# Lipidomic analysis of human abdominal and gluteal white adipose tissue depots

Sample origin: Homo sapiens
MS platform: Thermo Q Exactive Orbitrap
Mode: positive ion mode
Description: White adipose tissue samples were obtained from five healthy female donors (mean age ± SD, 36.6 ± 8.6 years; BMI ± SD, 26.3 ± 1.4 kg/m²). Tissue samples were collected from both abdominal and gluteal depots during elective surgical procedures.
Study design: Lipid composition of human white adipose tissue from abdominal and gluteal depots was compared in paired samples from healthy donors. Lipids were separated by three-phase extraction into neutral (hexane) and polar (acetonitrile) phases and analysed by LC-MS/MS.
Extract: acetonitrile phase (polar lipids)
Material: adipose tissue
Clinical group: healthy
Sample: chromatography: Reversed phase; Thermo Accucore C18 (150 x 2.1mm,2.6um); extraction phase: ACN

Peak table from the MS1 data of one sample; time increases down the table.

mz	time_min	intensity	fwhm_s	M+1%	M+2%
411.1728	10.74	9.1e4	43	-	-
469.3936	10.74	9.0e4	16	-	-
389.5886	10.74	8.8e4	32	-	-
642.5318	10.74	8.3e4	29	-	-
670.5618	10.74	8.2e4	24	-	-
836.4799	10.78	5.3e5	13	43	-
745.4940	10.78	4.1e5	13	-	-
607.3938	10.78	3.9e5	11	-	-
668.6199	10.78	3.8e5	13	44	-
608.3939	10.78	3.7e5	11	-	-
802.5744	10.78	3.6e5	13	35	-
753.4252	10.78	3.4e5	13	-	-
605.5511	10.78	2.7e5	13	-	-
904.4670	10.78	2.5e5	13	-	-
583.5116	10.78	2.2e5	11	-	-
383.3160	10.78	2.1e5	19	-	-
853.4685	10.78	1.7e5	11	-	-
1075.7129	10.78	1.7e5	13	-	-
826.4510	10.78	1.5e5	11	-	-
781.9819	10.78	1.1e5	49	-	-
856.5840	10.83	3.3e5	14	-	-
856.5069	10.83	3.2e5	16	56	-
1045.6536	10.83	2.0e5	13	-	-
924.4946	10.83	1.4e5	11	-	-
534.4581	10.83	8.5e4	27	-	-
319.2844	10.83	8.0e4	48	-	-
355.0704	10.87	2.8e5	16	-	-
860.5722	10.87	1.1e5	11	-	-
281.1746	10.87	8.5e4	51	-	-
547.4731	10.92	2.4e5	11	-	-
468.4786	10.92	1.1e5	11	-	-
261.1117	10.92	7.8e4	16	-	-
613.4810	10.96	3.8e5	13	-	-
608.5258	10.96	3.3e5	16	-	-
582.5107	10.96	2.5e5	16	-	-
533.4555	10.96	2.1e5	21	-	-
771.5130	10.96	1.4e5	11	-	-
537.3571	10.96	1.2e5	104	-	-
714.4717	10.96	1.1e5	72	-	-
290.8670	10.96	1.0e5	16	-	-
593.9449	10.96	1.0e5	61	-	-
455.3139	10.96	8.0e4	13	-	-
749.5294	11.01	3.1e5	16	-	-
526.3626	11.01	1.5e5	431	-	-
682.3650	11.01	1.0e5	147	-	-
324.2172	11.01	1.0e5	13	-	-
363.2931	11.01	9.3e4	21	-	-
838.6274	11.05	2.7e5	27	-	-
812.4798	11.05	2.5e5	11	-	-
522.3851	11.05	1.2e5	11	-	-
376.3066	11.05	1.2e5	641	-	-
259.1327	11.05	9.2e4	13	-	-
778.5719	11.09	3.2e5	19	-	-
550.2184	11.14	4.5e5	13	44	-
785.0864	11.14	2.2e5	11	-	-
598.5050	11.14	1.5e5	11	-	-
603.4600	11.14	1.4e5	11	-	-
626.5373	11.14	1.0e5	21	-	-
615.4873	11.14	9.0e4	19	-	-
351.2435	11.14	8.4e4	13	-	-
840.5258	11.18	5.3e5	16	79	39
902.5176	11.18	2.4e5	11	-	-
935.5291	11.18	1.3e5	24	-	-
761.2661	11.18	1.1e5	11	-	-
760.6791	11.23	5.8e5	19	-	-
770.0619	11.23	4.8e5	11	-	-
783.6366	11.23	4.0e5	21	29	-
634.5412	11.23	3.5e5	19	36	-
760.6990	11.23	3.0e5	16	-	-
782.4922	11.23	2.4e5	16	-	-
880.5361	11.23	2.1e5	16	-	-
986.5284	11.23	2.0e5	19	71	-
1054.5202	11.23	1.8e5	13	-	-
759.0730	11.23	1.6e5	11	-	-
908.5158	11.23	1.6e5	16	-	-
858.6001	11.23	1.5e5	24	68	-
795.0690	11.23	1.3e5	21	-	-
968.5573	11.23	1.3e5	11	-	-
483.3420	11.23	8.9e4	43	-	-
505.3910	11.23	8.8e4	29	-	-
772.5227	11.27	4.9e5	16	-	-
753.5642	11.27	3.6e5	13	-	-
424.8973	11.27	9.8e4	37	-	-
809.6503	11.32	4.1e5	27	68	-
546.4558	11.32	1.9e5	13	-	-
758.6012	11.36	2.5e5	19	-	-
821.5796	11.36	1.0e5	24	-	-
661.5029	11.36	9.7e4	13	-	-
363.2284	11.36	7.8e4	102	-	-
766.5366	11.41	4.5e5	13	-	-
753.5897	11.41	4.1e5	11	53	-
747.5722	11.41	3.6e5	21	-	-
461.3284	11.41	1.2e5	277	-	-
553.3912	11.41	1.0e5	128	-	-
714.5451	11.45	5.4e5	16	49	-
782.6038	11.45	4.2e5	16	45	-
608.5250	11.45	1.2e5	11	-	-
433.3323	11.45	8.0e4	35	-	-
762.5025	11.49	3.4e5	13	-	-
779.6060	11.49	3.1e5	16	-	-
550.6296	11.49	1.6e5	35	-	-
688.5265	11.49	1.6e5	21	64	-
637.4694	11.49	1.2e5	275	-	-
294.2409	11.49	1.0e5	134	-	-
388.3430	11.49	9.1e4	294	-	-
893.5630	11.54	4.5e5	16	51	-
944.5597	11.54	3.5e5	19	61	-
880.5068	11.54	3.4e5	8	-	-
797.5892	11.54	2.9e5	16	-	-
866.5400	11.54	2.7e5	16	-	-
706.5752	11.54	2.1e5	19	-	-
1012.5430	11.54	1.6e5	16	-	-
522.3856	11.54	1.4e5	120	-	-
786.6622	11.58	4.0e5	24	-	-
365.2778	11.58	2.5e5	137	-	-
375.3226	11.58	8.4e4	164	-	-
686.5590	11.63	1.7e5	24	-	-
908.2387	11.67	2.6e5	37	83	74
430.3773	11.67	9.4e4	11	-	-
333.3003	11.67	7.0e4	13	-	-
774.5452	11.72	3.5e5	13	38	-
796.5253	11.72	1.7e5	11	-	-
306.8521	11.72	8.1e4	27	-	-
411.1730	11.72	7.9e4	24	-	-
591.4611	11.76	1.6e5	35	-	-
351.2437	11.76	7.7e4	80	-	-
615.9582	11.76	7.3e4	56	-	-
714.5450	11.81	3.6e5	16	-	-
856.5075	11.81	2.5e5	11	-	-
844.6079	11.81	1.9e5	16	61	-
408.2309	11.81	1.1e5	261	-	-
759.6103	11.81	1.0e5	11	-	-
378.9009	11.81	7.0e4	21	-	-
385.2743	11.81	6.3e4	21	-	-
744.5209	11.85	1.8e5	19	-	-
641.8378	11.85	7.7e4	21	-	-
385.1546	11.85	7.3e4	21	-	-
816.5914	11.89	4.4e5	13	58	-
834.5993	11.89	4.0e5	19	55	-
834.5603	11.89	2.2e5	19	56	-
744.6469	11.89	1.7e5	11	-	-
797.6553	11.89	1.5e5	32	-	-
400.1822	11.89	9.9e4	223	-	-
531.4093	11.89	9.3e4	234	-	-
640.8950	11.89	9.2e4	48	-	-
457.2739	11.89	8.8e4	207	-	-
459.3030	11.89	8.5e4	21	-	-
424.2034	11.89	7.6e4	19	-	-
645.4761	11.89	7.1e4	13	-	-
575.4921	11.94	3.7e5	13	-	-
712.2352	11.94	3.0e5	11	-	-
822.6361	11.94	1.8e5	59	-	-
568.5788	11.94	1.6e5	11	-	-
355.0704	11.94	1.3e5	24	-	-
454.2937	11.94	1.1e5	1278	-	-
521.9932	11.94	1.0e5	188	-	-
479.2627	11.94	9.2e4	16	-	-
426.8424	11.94	9.0e4	32	-	-
654.5695	11.94	8.6e4	27	-	-
902.5502	11.94	8.5e4	11	-	-
317.8862	11.94	7.7e4	308	-	-
492.8849	11.94	7.3e4	32	-	-
425.3663	11.94	7.2e4	35	-	-
824.6165	11.98	2.1e5	13	49	-
772.5437	11.98	1.8e5	40	-	-
700.5742	11.98	9.4e4	21	-	-
256.9625	11.98	8.7e4	35	-	-
526.8644	11.98	8.6e4	27	-	-
490.8702	11.98	7.9e4	27	-	-
572.8477	11.98	7.4e4	21	-	-
391.1077	11.98	7.1e4	37	-	-
670.5639	12.03	1.5e5	56	-	-
290.8671	12.03	1.1e5	445	-	-
356.9103	12.03	8.9e4	367	-	-
478.8449	12.03	7.9e4	27	-	-
794.5724	12.07	2.3e5	11	-	-
675.5189	12.07	1.7e5	40	-	-
734.6258	12.07	7.9e4	11	-	-
660.5581	12.07	7.7e4	13	-	-
385.8735	12.07	7.0e4	32	-	-
772.5209	12.12	2.5e5	11	-	-
792.5530	12.12	1.3e5	11	-	-
724.9676	12.12	7.4e4	19	-	-
750.5424	12.16	5.5e5	16	43	-
819.5968	12.16	1.7e5	27	-	-
414.1838	12.16	8.6e4	418	-	-
665.5133	12.16	8.5e4	11	-	-
483.3425	12.16	7.4e4	129	-	-
285.2429	12.16	7.4e4	21	-	-
744.1715	12.20	3.7e5	16	76	56
584.5263	12.20	2.8e5	16	40	-
814.4967	12.20	2.0e5	11	-	-
666.6409	12.20	1.7e5	19	-	-
701.5335	12.20	1.0e5	19	-	-
476.3300	12.20	7.4e4	67	-	-
696.5794	12.20	7.2e4	19	-	-
565.3879	12.20	6.8e4	11	-	-
370.2958	12.20	6.7e4	113	-	-
637.9709	12.20	6.4e4	54	-	-
838.6334	12.25	4.8e5	16	51	-
